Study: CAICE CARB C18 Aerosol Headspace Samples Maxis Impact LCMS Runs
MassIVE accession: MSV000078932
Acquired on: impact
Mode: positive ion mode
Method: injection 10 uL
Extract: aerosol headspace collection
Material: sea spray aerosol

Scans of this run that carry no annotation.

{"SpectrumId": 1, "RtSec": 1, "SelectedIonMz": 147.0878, "peakList": [[57.9971, 3], [104.0491, 4], [119.0615, 10], [120.0619, 4], [130.0381, 3], [131.0607, 62], [132.0230, 3], [132.0690, 100], [133.0734, 17], [145.0800, 5]]}

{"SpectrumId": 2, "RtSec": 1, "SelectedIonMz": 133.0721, "peakList": [[82.9797, 23], [91.9888, 30], [92.0468, 100], [93.0600, 24], [104.0503, 22], [106.0579, 21], [118.0530, 47], [119.0574, 21], [129.1123, 12], [131.0634, 63]]}

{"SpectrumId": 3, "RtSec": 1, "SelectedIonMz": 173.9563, "peakList": [[98.9731, 11], [119.0594, 7], [122.9466, 6], [131.0611, 37], [132.0676, 100], [133.0714, 12], [138.9645, 5], [139.0114, 5], [145.0800, 27], [146.0809, 8]]}

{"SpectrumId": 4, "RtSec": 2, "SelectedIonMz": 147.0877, "peakList": [[104.0484, 4], [105.0548, 2], [119.0583, 10], [131.0609, 40], [132.0686, 100], [133.0725, 11], [145.0760, 3]]}

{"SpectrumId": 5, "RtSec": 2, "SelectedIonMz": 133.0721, "peakList": [[92.0486, 100], [93.0504, 36], [94.1143, 31], [106.0641, 22], [113.9935, 33], [118.0527, 55], [125.0592, 36], [131.0580, 39]]}

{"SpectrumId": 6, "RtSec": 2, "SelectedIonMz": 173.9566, "peakList": [[92.8951, 4], [98.9722, 7], [119.0614, 6], [124.0095, 5], [126.9723, 5], [131.0608, 26], [132.0683, 100], [132.9587, 5], [133.0721, 17], [145.0796, 20]]}

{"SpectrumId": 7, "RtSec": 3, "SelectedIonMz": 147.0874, "peakList": [[92.0500, 2], [94.8682, 2], [104.0514, 7], [105.0554, 2], [119.0600, 14], [120.0634, 4], [131.0607, 60], [132.0688, 100], [133.0731, 9], [134.0761, 2]]}

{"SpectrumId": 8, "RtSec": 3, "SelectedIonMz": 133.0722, "peakList": [[45.9101, 18], [92.0467, 100], [93.0554, 55], [114.1552, 20], [117.0416, 19], [118.0533, 32], [120.9177, 13], [122.0685, 26], [131.0593, 26], [131.0880, 23]]}

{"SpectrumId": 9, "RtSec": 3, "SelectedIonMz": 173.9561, "peakList": [[98.9744, 8], [119.0582, 9], [131.0619, 30], [132.0690, 100], [132.9560, 16], [133.0704, 12], [145.0772, 18], [146.0805, 10], [150.9720, 9], [158.9673, 5]]}

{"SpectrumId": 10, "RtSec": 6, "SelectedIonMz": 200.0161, "peakList": [[81.0723, 17], [98.9594, 33], [98.9751, 100], [116.9692, 18], [116.9892, 42], [138.9454, 16], [138.9691, 18], [146.0813, 17], [156.9826, 16], [164.9291, 16]]}

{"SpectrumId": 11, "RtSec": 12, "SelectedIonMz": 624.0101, "peakList": [[331.9554, 2], [393.9717, 2], [455.9904, 3], [475.9936, 4], [477.9892, 7], [540.0066, 11], [541.0099, 3], [558.0149, 4], [622.0291, 100]]}

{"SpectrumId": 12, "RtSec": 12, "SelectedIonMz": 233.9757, "peakList": [[98.9783, 31], [114.9472, 13], [131.9497, 25], [132.9572, 100], [133.9571, 34], [142.9509, 73], [150.9709, 35], [173.9596, 32], [175.0185, 13], [196.9820, 14]]}

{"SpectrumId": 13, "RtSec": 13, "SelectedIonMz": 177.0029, "peakList": [[98.9745, 100], [99.9798, 3], [104.0484, 4], [116.9868, 8], [124.0275, 3], [131.0587, 11], [132.0692, 31], [133.0723, 5], [154.9960, 3], [175.1233, 14]]}

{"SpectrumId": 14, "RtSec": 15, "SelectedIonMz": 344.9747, "peakList": [[104.9947, 6], [164.9221, 100], [166.9146, 9], [242.9612, 5], [265.1721, 6], [284.8571, 12], [302.8687, 15], [306.8543, 38], [308.8603, 6], [320.8731, 5]]}

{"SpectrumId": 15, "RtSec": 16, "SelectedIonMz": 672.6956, "peakList": [[164.9196, 13], [306.8525, 42], [364.8122, 11], [426.7838, 9], [448.7811, 100], [450.7873, 22], [508.7405, 9], [508.7916, 10], [530.7913, 10], [590.7116, 38]]}

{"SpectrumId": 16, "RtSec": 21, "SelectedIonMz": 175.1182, "peakList": [[70.0539, 7], [98.9757, 13], [104.0462, 11], [131.0611, 34], [132.0276, 7], [132.0682, 100], [133.0713, 14], [145.0768, 50], [146.0874, 18], [158.0822, 7]]}

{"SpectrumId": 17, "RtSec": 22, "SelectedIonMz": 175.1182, "peakList": [[75.0847, 7], [102.1019, 5], [119.0586, 8], [127.9669, 5], [131.0612, 18], [132.0684, 100], [133.0736, 8], [145.0789, 18], [157.0782, 5], [159.0925, 10]]}

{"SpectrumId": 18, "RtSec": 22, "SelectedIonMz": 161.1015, "peakList": [[118.0526, 10], [119.0591, 12], [126.1281, 15], [131.0629, 35], [132.0676, 100], [133.0692, 11], [145.0755, 19], [145.0927, 11], [146.0164, 15], [146.9671, 10]]}

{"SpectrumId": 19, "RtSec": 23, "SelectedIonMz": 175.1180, "peakList": [[104.0482, 4], [106.0559, 4], [107.1049, 4], [119.0624, 4], [125.0480, 4], [131.0609, 45], [132.0687, 100], [133.0722, 11], [145.0753, 14], [146.0911, 6]]}

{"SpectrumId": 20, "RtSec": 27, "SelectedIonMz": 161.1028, "peakList": [[65.0017, 10], [83.0142, 12], [98.9730, 20], [101.0178, 11], [119.0641, 10], [131.0621, 41], [132.0684, 100], [133.0717, 10], [146.0832, 21], [161.1063, 28]]}

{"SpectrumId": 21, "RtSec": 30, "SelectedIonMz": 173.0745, "peakList": [[93.0620, 6], [94.9070, 6], [119.0577, 17], [131.0611, 47], [132.0686, 100], [133.0732, 5], [139.0091, 5], [143.0211, 7], [145.0780, 34], [150.9744, 6]]}

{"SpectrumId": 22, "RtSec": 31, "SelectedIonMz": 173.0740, "peakList": [[114.9533, 4], [119.0627, 4], [129.1417, 4], [131.0600, 29], [131.0856, 4], [132.0688, 100], [133.0690, 9], [145.0780, 5], [152.9884, 6], [171.0113, 4]]}

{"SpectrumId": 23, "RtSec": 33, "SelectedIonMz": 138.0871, "peakList": [[88.0811, 55], [91.0527, 100], [94.0670, 84], [95.0503, 45], [95.0760, 67], [103.0546, 54], [106.0641, 52], [108.0791, 74], [116.9844, 53], [123.0657, 49]]}

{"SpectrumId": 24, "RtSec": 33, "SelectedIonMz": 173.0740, "peakList": [[64.9119, 7], [111.0495, 7], [119.0630, 13], [129.0221, 8], [131.0591, 41], [132.0681, 100], [133.0700, 11], [133.9678, 8], [145.0750, 16], [149.9620, 8]]}

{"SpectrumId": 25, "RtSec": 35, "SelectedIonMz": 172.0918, "peakList": [[97.0676, 12], [106.0641, 9], [108.0786, 16], [111.0804, 10], [131.0600, 31], [132.0682, 100], [145.0758, 19], [153.0904, 8], [160.1126, 9], [161.0122, 9]]}

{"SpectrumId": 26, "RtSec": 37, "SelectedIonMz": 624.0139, "peakList": [[331.9548, 2], [393.9726, 4], [413.9760, 2], [415.9703, 2], [455.9866, 2], [475.9904, 4], [477.9877, 5], [540.0043, 13], [558.0194, 6], [622.0294, 100]]}

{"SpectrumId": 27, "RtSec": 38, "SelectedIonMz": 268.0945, "peakList": [[119.0574, 14], [125.0548, 14], [136.0620, 100], [139.0818, 16], [145.0689, 14], [151.0664, 18], [153.0117, 16], [154.0194, 18], [165.1131, 16], [222.9490, 14]]}

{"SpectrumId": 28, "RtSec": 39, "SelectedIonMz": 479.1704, "peakList": [[96.0378, 7], [98.0615, 11], [126.0560, 18], [138.0558, 100], [139.0584, 9], [144.0641, 31], [145.0696, 8], [168.0668, 34], [186.0758, 35], [204.0890, 20]]}

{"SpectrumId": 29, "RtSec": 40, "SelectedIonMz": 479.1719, "peakList": [[124.0383, 9], [126.0551, 28], [138.0552, 100], [139.0602, 10], [144.0670, 44], [145.0674, 10], [168.0675, 40], [169.0715, 7], [186.0776, 21], [204.0856, 19]]}

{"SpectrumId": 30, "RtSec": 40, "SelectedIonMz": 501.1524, "peakList": [[139.0090, 16], [226.0657, 32], [263.1452, 16], [281.9034, 36], [298.0892, 28], [299.1006, 28], [351.1087, 21], [369.7025, 19], [429.1484, 100], [430.1521, 30]]}

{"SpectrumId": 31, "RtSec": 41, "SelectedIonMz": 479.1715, "peakList": [[109.0367, 8], [126.0567, 38], [138.0544, 100], [139.0593, 14], [144.0651, 14], [164.9190, 11], [168.0676, 32], [169.0704, 13], [186.0764, 32], [204.0868, 29]]}

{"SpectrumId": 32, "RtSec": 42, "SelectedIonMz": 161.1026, "peakList": [[95.0174, 13], [104.0483, 11], [118.0700, 13], [119.0620, 17], [130.0313, 12], [132.0688, 100], [133.0711, 22], [134.0760, 12], [145.0761, 37], [146.0897, 11]]}

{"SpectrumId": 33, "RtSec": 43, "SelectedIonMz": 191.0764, "peakList": [[104.0511, 10], [119.0603, 7], [131.0612, 100], [132.0672, 16], [145.0771, 67], [146.0822, 9], [159.0950, 11], [173.0719, 62], [174.0725, 7], [191.0789, 9]]}

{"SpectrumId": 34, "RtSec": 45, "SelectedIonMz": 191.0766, "peakList": [[104.0496, 31], [131.0599, 100], [132.9570, 24], [145.0763, 48], [149.9644, 20], [159.0908, 25], [159.1089, 15], [160.1277, 16], [173.0729, 26], [189.1039, 31]]}

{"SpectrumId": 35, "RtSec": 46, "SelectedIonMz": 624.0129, "peakList": [[393.9717, 3], [413.9777, 2], [415.9698, 2], [455.9888, 3], [475.9908, 2], [477.9884, 4], [540.0046, 16], [541.0056, 2], [558.0179, 5], [622.0287, 100]]}

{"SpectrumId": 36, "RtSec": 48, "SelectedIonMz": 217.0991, "peakList": [[98.0242, 28], [98.9761, 73], [114.9487, 56], [116.9271, 49], [121.0818, 28], [132.9583, 100], [141.1094, 28], [142.9539, 64], [158.9573, 29], [215.1326, 32]]}

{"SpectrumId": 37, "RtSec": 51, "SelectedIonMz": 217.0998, "peakList": [[50.9108, 37], [96.0807, 45], [98.9738, 80], [125.9749, 32], [131.9500, 52], [132.9587, 100], [142.9526, 75], [143.9573, 46], [150.9710, 52], [174.9685, 31]]}

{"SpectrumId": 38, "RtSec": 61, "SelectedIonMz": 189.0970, "peakList": [[104.0511, 11], [111.0448, 10], [119.0599, 15], [131.0610, 100], [132.0681, 78], [145.0786, 50], [146.0835, 19], [156.0679, 10], [159.0897, 23], [171.0901, 9]]}

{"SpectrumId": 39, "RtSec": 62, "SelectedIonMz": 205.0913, "peakList": [[119.0622, 8], [131.0618, 22], [132.0688, 44], [142.0643, 8], [143.0723, 9], [145.0792, 7], [146.0623, 8], [159.0921, 100], [160.0920, 8], [187.0871, 49]]}

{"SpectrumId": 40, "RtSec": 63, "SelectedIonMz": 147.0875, "peakList": [[71.9255, 3], [86.8776, 2], [104.0473, 7], [111.0414, 5], [118.0743, 3], [119.0605, 15], [122.0200, 3], [131.0607, 60], [132.0679, 100], [133.0714, 11]]}

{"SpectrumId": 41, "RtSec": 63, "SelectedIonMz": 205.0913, "peakList": [[103.9549, 10], [118.0619, 20], [131.0588, 16], [132.0675, 39], [133.0677, 9], [144.0787, 12], [159.0933, 100], [160.0963, 14], [187.0868, 35], [188.0894, 8]]}

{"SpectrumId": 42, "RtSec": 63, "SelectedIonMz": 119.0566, "peakList": [[92.0487, 100], [98.9635, 51]]}

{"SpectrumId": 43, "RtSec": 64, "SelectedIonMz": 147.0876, "peakList": [[54.9986, 3], [97.0127, 3], [104.0492, 7], [111.0423, 3], [119.0608, 11], [120.0640, 4], [123.0105, 4], [131.0611, 43], [132.0680, 100], [133.0713, 17]]}

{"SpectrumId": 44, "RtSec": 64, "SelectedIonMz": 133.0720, "peakList": [[91.9792, 22], [92.0492, 100], [96.9931, 29], [111.0384, 30], [111.0803, 38], [115.0041, 27], [118.0548, 25], [124.0139, 24], [124.9724, 14], [131.0593, 48]]}

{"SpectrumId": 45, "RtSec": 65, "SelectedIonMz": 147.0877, "peakList": [[67.9329, 2], [105.0486, 3], [111.0400, 4], [111.9034, 2], [117.9424, 3], [119.0616, 13], [123.0127, 4], [131.0609, 58], [132.0688, 100], [133.0725, 16]]}

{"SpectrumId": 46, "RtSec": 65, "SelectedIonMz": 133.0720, "peakList": [[74.0714, 6], [87.8628, 6], [92.0482, 28], [93.0559, 7], [98.0064, 5], [111.0426, 7], [118.0548, 6], [119.0573, 5], [131.0606, 14], [133.0752, 100]]}

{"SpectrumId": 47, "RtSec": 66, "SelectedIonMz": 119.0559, "peakList": [[55.0680, 100], [60.9679, 44], [92.0487, 98], [93.0581, 73]]}

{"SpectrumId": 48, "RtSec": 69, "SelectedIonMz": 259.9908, "peakList": [[98.9746, 100], [116.9840, 19], [123.0745, 15], [141.1579, 14], [147.0588, 14], [158.9990, 18], [168.9553, 17], [177.0073, 23], [206.0519, 14], [245.0296, 14]]}

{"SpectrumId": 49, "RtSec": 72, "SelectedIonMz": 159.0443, "peakList": [[79.0086, 15], [96.9932, 13], [107.0639, 12], [119.0607, 12], [131.0597, 13], [132.0681, 100], [132.0971, 13], [141.0238, 11], [145.0784, 14], [146.0853, 13]]}

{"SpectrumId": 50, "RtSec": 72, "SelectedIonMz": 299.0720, "peakList": [[123.0158, 11], [141.0230, 12], [141.1130, 15], [153.0538, 9], [169.0177, 100], [169.0460, 14], [169.0818, 11], [187.0295, 53], [188.0291, 10], [205.0371, 21]]}

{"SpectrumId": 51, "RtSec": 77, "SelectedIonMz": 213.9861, "peakList": [[114.9485, 16], [116.9247, 10], [129.1281, 11], [129.9577, 11], [132.9589, 100], [142.9568, 23], [149.9644, 19], [150.9698, 21], [155.9652, 11], [158.9448, 11]]}

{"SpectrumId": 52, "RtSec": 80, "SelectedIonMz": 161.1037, "peakList": [[115.0577, 14], [119.0586, 14], [120.0662, 15], [127.0103, 15], [131.0624, 24], [132.0677, 100], [145.0717, 23], [146.0837, 14], [148.0854, 14], [161.1074, 28]]}

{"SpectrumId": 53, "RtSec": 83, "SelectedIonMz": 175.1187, "peakList": [[91.0547, 4], [98.9741, 7], [119.0610, 10], [131.0606, 37], [132.0693, 100], [133.0097, 6], [133.0755, 15], [145.0765, 25], [146.0805, 10], [159.0912, 6]]}

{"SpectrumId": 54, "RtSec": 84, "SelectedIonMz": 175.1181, "peakList": [[59.0652, 5], [77.1005, 5], [98.9734, 7], [119.0599, 18], [122.8805, 5], [131.0603, 26], [132.0689, 100], [133.0728, 16], [145.0759, 16], [157.0766, 5]]}

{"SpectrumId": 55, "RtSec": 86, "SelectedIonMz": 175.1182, "peakList": [[98.9754, 11], [110.0140, 5], [116.9727, 7], [116.9963, 5], [131.0615, 39], [132.0689, 100], [133.0747, 12], [142.0737, 5], [145.0777, 15], [173.1093, 6]]}

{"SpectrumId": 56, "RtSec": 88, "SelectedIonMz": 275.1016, "peakList": [[98.9765, 19], [114.9464, 23], [116.9253, 22], [131.9460, 37], [132.9573, 100], [142.9519, 19], [149.9618, 20], [153.0303, 16], [173.9607, 38], [191.9726, 41]]}

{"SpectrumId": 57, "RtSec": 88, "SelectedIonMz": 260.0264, "peakList": [[98.9742, 100], [99.9770, 16], [116.9836, 27], [142.9401, 16], [164.1027, 15], [178.9674, 14], [179.0746, 15], [200.9791, 27], [217.0704, 14], [241.2373, 13]]}

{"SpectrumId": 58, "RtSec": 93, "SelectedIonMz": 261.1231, "peakList": [[98.9748, 100], [99.9791, 20], [105.0303, 15], [116.9847, 23], [169.9779, 14], [173.9625, 14], [181.0868, 14], [191.9738, 14], [197.0491, 14], [252.9810, 16]]}

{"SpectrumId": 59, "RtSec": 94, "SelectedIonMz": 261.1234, "peakList": [[98.9747, 100], [109.0649, 12], [116.9839, 18], [139.0419, 13], [147.0878, 12], [158.9958, 21], [169.9675, 13], [177.0049, 13], [195.0186, 13], [259.0965, 18]]}

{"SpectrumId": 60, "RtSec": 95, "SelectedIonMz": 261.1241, "peakList": [[98.9739, 100], [104.0539, 10], [115.0719, 10], [116.9876, 12], [138.9598, 11], [145.0233, 12], [158.9994, 18], [177.0065, 16], [200.8439, 12], [237.1134, 11]]}

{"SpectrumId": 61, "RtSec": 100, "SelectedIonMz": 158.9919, "peakList": [[98.9757, 10], [99.9814, 11], [106.0313, 11], [119.0617, 10], [131.0603, 50], [132.0686, 100], [137.1071, 15], [138.0237, 11], [145.0774, 32], [146.0789, 11]]}

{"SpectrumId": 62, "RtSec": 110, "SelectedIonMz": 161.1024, "peakList": [[112.9874, 8], [119.0570, 13], [119.0747, 10], [131.0603, 52], [132.0681, 100], [133.0673, 9], [145.0765, 24], [146.0818, 24], [147.0829, 8], [152.9280, 8]]}

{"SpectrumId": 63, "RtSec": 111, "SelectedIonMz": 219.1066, "peakList": [[98.9729, 54], [125.0614, 11], [131.0608, 28], [132.0684, 52], [139.0738, 17], [158.0818, 20], [173.1082, 100], [174.1106, 21], [201.1031, 59], [207.0116, 11]]}

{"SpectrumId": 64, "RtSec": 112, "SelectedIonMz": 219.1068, "peakList": [[97.0617, 9], [98.9741, 16], [116.9868, 8], [131.0610, 31], [132.0695, 50], [145.0746, 22], [158.0849, 15], [159.0895, 13], [173.1086, 100], [201.1029, 63]]}

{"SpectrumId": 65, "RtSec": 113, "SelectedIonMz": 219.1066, "peakList": [[98.9752, 14], [119.0625, 11], [131.0607, 25], [132.0687, 59], [145.0759, 24], [157.0745, 9], [158.0847, 13], [159.0897, 9], [173.1081, 100], [201.1035, 48]]}

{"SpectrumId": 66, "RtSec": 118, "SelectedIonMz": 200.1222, "peakList": [[96.0812, 10], [98.9759, 100], [116.9719, 17], [126.9717, 12], [133.0970, 11], [137.9560, 10], [140.9577, 15], [157.9784, 11], [170.0842, 10], [174.9474, 11]]}

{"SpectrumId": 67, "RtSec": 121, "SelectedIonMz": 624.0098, "peakList": [[393.9705, 2], [455.9836, 2], [475.9927, 3], [477.9865, 5], [540.0066, 10], [541.0116, 2], [558.0170, 4], [622.0288, 100]]}

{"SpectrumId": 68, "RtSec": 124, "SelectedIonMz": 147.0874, "peakList": [[96.8854, 3], [98.9813, 3], [104.0462, 3], [119.0611, 6], [130.0176, 3], [131.0605, 42], [132.0687, 100], [133.0694, 11], [134.0819, 3], [142.9639, 3]]}

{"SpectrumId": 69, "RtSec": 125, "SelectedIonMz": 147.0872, "peakList": [[91.0432, 2], [92.0516, 3], [104.0514, 4], [105.0543, 4], [113.0888, 2], [118.0504, 2], [119.0606, 16], [131.0613, 56], [132.0690, 100], [133.0704, 6]]}

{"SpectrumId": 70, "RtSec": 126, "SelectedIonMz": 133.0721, "peakList": [[92.0474, 14], [93.0552, 9], [98.0792, 6], [103.0525, 6], [118.0504, 12], [123.1318, 6], [131.0669, 5], [131.0947, 7], [133.0754, 100]]}

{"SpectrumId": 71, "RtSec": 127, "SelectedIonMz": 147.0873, "peakList": [[83.9681, 2], [91.9792, 3], [92.0484, 3], [104.0493, 5], [119.0589, 13], [120.0662, 2], [128.1311, 2], [131.0598, 52], [132.0686, 100], [133.0721, 12]]}

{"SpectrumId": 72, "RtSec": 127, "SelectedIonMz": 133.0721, "peakList": [[48.0501, 8], [54.0221, 9], [62.0942, 9], [92.0481, 10], [92.0650, 9], [93.0504, 17], [118.0508, 9], [131.0673, 8], [133.0760, 100]]}

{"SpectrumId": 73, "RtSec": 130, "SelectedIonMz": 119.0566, "peakList": [[50.0179, 9], [92.0518, 21], [93.0504, 12], [119.0588, 100]]}

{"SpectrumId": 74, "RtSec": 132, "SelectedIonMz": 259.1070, "peakList": [[98.9750, 100], [99.9771, 14], [100.9698, 13], [101.9774, 14], [110.0745, 12], [132.9585, 17], [135.0425, 12], [156.0000, 12], [158.9950, 21], [177.0072, 21]]}

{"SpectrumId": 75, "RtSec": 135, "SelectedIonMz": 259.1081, "peakList": [[98.9749, 100], [99.9890, 16], [116.9843, 20], [132.9605, 37], [142.9592, 16], [144.0526, 15], [156.0645, 14], [183.0912, 16], [185.0147, 16], [201.0427, 24]]}

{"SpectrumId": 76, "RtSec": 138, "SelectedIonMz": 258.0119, "peakList": [[98.9747, 100], [114.9440, 23], [116.9863, 18], [131.9483, 33], [132.9589, 36], [142.9544, 41], [150.9667, 15], [155.9738, 18], [158.9998, 27], [169.0846, 17]]}

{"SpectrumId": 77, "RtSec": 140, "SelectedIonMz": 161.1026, "peakList": [[92.0482, 19], [102.9678, 17], [119.0595, 29], [131.0607, 45], [132.0685, 100], [133.0716, 26], [145.0761, 39], [146.0826, 27], [152.9845, 17], [157.0200, 17]]}

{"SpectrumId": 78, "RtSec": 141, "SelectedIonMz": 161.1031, "peakList": [[119.0628, 15], [130.0358, 11], [131.0617, 23], [131.9317, 12], [132.0677, 100], [133.0736, 21], [140.9666, 11], [145.0788, 36], [147.0779, 13], [157.0425, 13]]}

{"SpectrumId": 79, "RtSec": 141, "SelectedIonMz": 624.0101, "peakList": [[393.9719, 2], [415.9726, 2], [455.9897, 2], [475.9944, 2], [477.9900, 6], [540.0048, 11], [558.0196, 4], [622.0294, 100]]}

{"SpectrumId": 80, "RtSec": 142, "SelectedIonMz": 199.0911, "peakList": [[98.9740, 100], [105.0654, 28], [111.0810, 16], [116.9840, 22], [123.0806, 61], [132.9555, 18], [135.0799, 25], [146.0333, 16], [163.0765, 18], [184.9391, 16]]}

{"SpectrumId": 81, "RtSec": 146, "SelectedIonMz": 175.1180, "peakList": [[97.9906, 4], [98.9749, 5], [119.0600, 10], [131.0607, 28], [132.0685, 100], [133.0710, 11], [145.0747, 14], [146.0830, 7], [147.0747, 5], [173.1083, 6]]}

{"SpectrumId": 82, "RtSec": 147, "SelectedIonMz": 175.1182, "peakList": [[84.9624, 5], [98.9730, 8], [115.9661, 5], [119.0610, 9], [131.0611, 24], [132.0687, 100], [133.0717, 7], [145.0773, 12], [147.0883, 6], [159.0951, 10]]}

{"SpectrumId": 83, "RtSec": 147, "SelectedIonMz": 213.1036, "peakList": [[114.9457, 53], [131.9487, 26], [132.9584, 100], [136.9301, 10], [142.9552, 48], [150.9669, 31], [155.9753, 10], [173.9581, 13], [174.9553, 10], [191.9750, 11]]}

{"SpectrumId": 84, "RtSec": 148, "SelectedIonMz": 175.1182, "peakList": [[98.9742, 13], [104.0514, 7], [119.0593, 10], [131.0607, 41], [132.0686, 100], [133.0742, 18], [145.0764, 30], [146.0846, 10], [157.0025, 7], [159.0903, 9]]}

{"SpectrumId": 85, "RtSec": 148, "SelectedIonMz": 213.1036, "peakList": [[114.9457, 18], [116.9210, 16], [130.9622, 41], [132.9592, 100], [142.9534, 55], [149.9632, 34], [155.0699, 12], [172.1017, 13], [173.9582, 13], [191.9753, 14]]}

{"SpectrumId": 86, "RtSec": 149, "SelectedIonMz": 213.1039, "peakList": [[114.9473, 58], [116.9276, 10], [130.9616, 12], [132.9577, 100], [140.9605, 10], [142.9531, 39], [150.9699, 24], [157.0448, 9], [158.9344, 11], [191.9746, 10]]}

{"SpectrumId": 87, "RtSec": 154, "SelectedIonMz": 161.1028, "peakList": [[98.9675, 14], [104.0523, 13], [118.0505, 14], [119.0616, 28], [131.0631, 35], [132.0683, 100], [136.0496, 14], [137.0349, 15], [145.0817, 22], [152.9107, 14]]}

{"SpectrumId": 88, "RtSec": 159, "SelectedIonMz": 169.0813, "peakList": [[90.0177, 9], [94.0371, 9], [105.0708, 9], [107.0474, 14], [109.0653, 45], [110.0641, 14], [115.0535, 9], [123.0801, 100], [124.0839, 8], [124.9951, 9]]}

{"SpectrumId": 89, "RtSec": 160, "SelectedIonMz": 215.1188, "peakList": [[114.9470, 36], [131.0651, 15], [131.9471, 20], [132.9583, 100], [136.0450, 15], [142.9537, 74], [150.9692, 24], [155.1121, 14], [173.9607, 19], [175.0395, 15]]}

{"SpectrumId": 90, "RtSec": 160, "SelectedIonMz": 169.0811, "peakList": [[94.0391, 10], [108.0311, 11], [108.9570, 12], [109.0628, 26], [121.0620, 17], [123.0808, 100], [124.0836, 17], [140.9902, 13], [157.0226, 11], [167.0429, 11]]}

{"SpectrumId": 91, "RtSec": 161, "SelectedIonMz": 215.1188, "peakList": [[100.9452, 16], [114.9473, 20], [131.9492, 17], [132.9577, 100], [133.9617, 13], [142.9540, 59], [150.9712, 45], [155.9788, 15], [173.9625, 12], [175.0369, 10]]}

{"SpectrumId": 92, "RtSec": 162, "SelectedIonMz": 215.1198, "peakList": [[93.0696, 12], [114.9490, 49], [131.9477, 14], [132.9581, 100], [142.9538, 46], [148.9774, 13], [149.9609, 24], [150.9698, 28], [165.0467, 15], [199.0824, 11]]}

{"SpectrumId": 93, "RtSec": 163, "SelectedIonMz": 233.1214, "peakList": [[131.0594, 27], [132.0689, 71], [132.9607, 16], [145.0771, 24], [146.0966, 11], [173.1070, 20], [187.1234, 100], [188.1252, 21], [215.1195, 78], [215.1673, 12]]}

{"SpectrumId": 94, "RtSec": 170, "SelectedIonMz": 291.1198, "peakList": [[111.1164, 72], [112.1219, 25], [115.0079, 18], [119.0606, 17], [145.0762, 68], [146.0806, 16], [203.1189, 100], [204.1214, 17], [229.0788, 18], [231.1083, 17]]}

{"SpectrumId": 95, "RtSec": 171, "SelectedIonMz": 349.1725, "peakList": [[98.9713, 72], [123.0811, 71], [129.9632, 80], [133.0762, 69], [140.9902, 72], [166.0519, 100], [197.1103, 78], [213.9963, 67], [226.0983, 57], [229.0773, 65]]}

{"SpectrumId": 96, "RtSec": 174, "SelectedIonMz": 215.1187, "peakList": [[100.9397, 20], [114.9478, 43], [115.9596, 19], [116.9244, 23], [130.9613, 19], [132.9599, 100], [142.9529, 61], [150.9711, 32], [158.9369, 22], [199.1241, 28]]}

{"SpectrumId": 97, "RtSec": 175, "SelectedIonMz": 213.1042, "peakList": [[114.9490, 42], [117.0650, 20], [131.9495, 19], [132.9581, 100], [142.9548, 33], [144.0692, 12], [150.9694, 13], [158.9369, 14], [172.1050, 15], [173.9589, 13]]}

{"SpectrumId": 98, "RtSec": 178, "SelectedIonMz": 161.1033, "peakList": [[119.0139, 14], [119.0587, 20], [131.0582, 53], [132.0680, 100], [133.0727, 21], [143.0594, 12], [145.0388, 21], [145.0767, 25], [146.0827, 17], [159.0925, 11]]}

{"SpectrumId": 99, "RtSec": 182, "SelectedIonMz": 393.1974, "peakList": [[180.1041, 17], [189.0247, 16], [191.0689, 100], [191.1589, 16], [192.0722, 33], [204.0324, 16], [209.0801, 77], [237.1107, 16], [267.0920, 17], [307.9886, 15]]}

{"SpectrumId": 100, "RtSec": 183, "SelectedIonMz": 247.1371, "peakList": [[131.0593, 21], [132.0685, 63], [133.0754, 9], [145.0756, 40], [155.0744, 13], [177.0934, 11], [201.1404, 77], [202.1443, 13], [229.1343, 100], [230.1409, 18]]}

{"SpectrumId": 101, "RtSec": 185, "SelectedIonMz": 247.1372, "peakList": [[131.0620, 47], [132.0673, 84], [133.0737, 14], [145.0744, 41], [155.0707, 15], [201.1392, 75], [202.1456, 16], [229.1342, 100], [229.1651, 21], [230.1411, 24]]}

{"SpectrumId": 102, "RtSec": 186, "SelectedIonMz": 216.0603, "peakList": [[98.9738, 25], [114.9472, 34], [116.9241, 14], [119.0810, 20], [131.9467, 27], [132.9571, 100], [133.9446, 16], [137.1027, 14], [142.9548, 58], [150.9704, 31]]}

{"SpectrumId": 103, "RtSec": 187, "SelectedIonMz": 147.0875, "peakList": [[99.1119, 2], [104.0490, 4], [111.9812, 2], [119.0214, 2], [119.0606, 18], [120.0627, 5], [131.0609, 63], [132.0691, 100], [132.9774, 2], [133.0706, 10]]}

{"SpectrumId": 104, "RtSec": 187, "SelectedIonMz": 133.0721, "peakList": [[57.0317, 32], [73.9328, 41], [91.0546, 45], [92.0485, 100], [93.0484, 40], [104.0461, 41], [106.0660, 30], [118.0510, 54], [123.9562, 42], [131.0570, 33]]}

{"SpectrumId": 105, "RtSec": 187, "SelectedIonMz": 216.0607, "peakList": [[98.9786, 23], [114.9472, 27], [115.9606, 11], [116.9295, 18], [132.9575, 100], [133.9597, 15], [142.9529, 35], [149.9649, 14], [150.9710, 13], [173.9640, 23]]}

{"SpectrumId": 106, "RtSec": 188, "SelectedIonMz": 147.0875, "peakList": [[119.0603, 10], [131.0605, 34], [132.0685, 100], [133.0712, 6], [145.0777, 2]]}

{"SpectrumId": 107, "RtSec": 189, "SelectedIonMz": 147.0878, "peakList": [[70.1037, 3], [80.0993, 2], [85.0612, 3], [104.0479, 6], [118.0503, 2], [119.0615, 12], [131.0605, 46], [132.0683, 100], [133.0701, 12], [134.0849, 3]]}

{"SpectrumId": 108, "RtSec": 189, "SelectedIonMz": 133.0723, "peakList": [[53.0239, 7], [71.9591, 7], [77.8899, 7], [91.0355, 7], [92.0470, 13], [93.0521, 14], [107.0883, 7], [117.9595, 7], [131.0605, 15], [133.0758, 100]]}

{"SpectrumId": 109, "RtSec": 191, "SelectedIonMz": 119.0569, "peakList": [[64.0621, 70], [92.0456, 100], [104.0014, 46], [108.0371, 58]]}

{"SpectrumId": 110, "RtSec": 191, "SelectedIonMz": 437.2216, "peakList": [[197.0989, 36], [226.0472, 36], [237.1170, 38], [249.1098, 49], [251.1230, 48], [253.1422, 49], [267.1173, 100], [281.0979, 47], [309.9562, 39], [435.2214, 37]]}

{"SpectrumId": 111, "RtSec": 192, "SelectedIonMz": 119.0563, "peakList": [[91.0583, 94], [92.0497, 100]]}

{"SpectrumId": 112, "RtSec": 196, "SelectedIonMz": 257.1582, "peakList": [[98.9727, 55], [131.0606, 78], [132.0677, 100], [132.9586, 59], [145.0752, 23], [158.9921, 19], [173.9608, 30], [187.1239, 47], [199.1242, 27], [200.1290, 28]]}

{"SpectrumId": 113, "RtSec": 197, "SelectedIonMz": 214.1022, "peakList": [[114.9454, 34], [121.1012, 18], [123.0819, 32], [131.9550, 22], [132.9592, 100], [133.9515, 24], [142.9519, 68], [143.9522, 20], [149.0981, 30], [150.9682, 61]]}

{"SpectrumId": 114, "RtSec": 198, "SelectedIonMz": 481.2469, "peakList": [[134.0988, 66], [239.1479, 65], [253.1577, 69], [265.1066, 73], [267.1100, 69], [273.0821, 62], [278.0634, 66], [295.1235, 67], [325.1240, 100], [359.9976, 70]]}

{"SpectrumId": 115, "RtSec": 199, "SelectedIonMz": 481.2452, "peakList": [[177.0975, 58], [178.0567, 61], [182.0378, 62], [183.1018, 65], [214.0456, 58], [241.0828, 61], [251.0266, 100], [267.1519, 73], [268.1263, 60], [269.1302, 68]]}

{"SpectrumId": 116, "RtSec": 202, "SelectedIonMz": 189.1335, "peakList": [[107.0884, 20], [119.0585, 21], [123.0149, 15], [131.0608, 22], [132.0669, 100], [132.9551, 12], [145.0780, 25], [150.0916, 16], [157.0755, 15], [159.0914, 47]]}

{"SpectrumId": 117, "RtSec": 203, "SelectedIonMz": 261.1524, "peakList": [[98.9755, 5], [131.0617, 10], [132.0677, 35], [133.0750, 6], [145.0759, 14], [171.0900, 4], [215.1554, 46], [216.1585, 5], [243.1510, 100], [244.1525, 13]]}

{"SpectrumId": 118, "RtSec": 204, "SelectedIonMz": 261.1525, "peakList": [[98.9736, 17], [119.0577, 11], [131.0612, 16], [132.0687, 34], [133.0725, 11], [145.0754, 21], [215.1543, 43], [243.1496, 100], [244.1549, 15], [245.1507, 6]]}
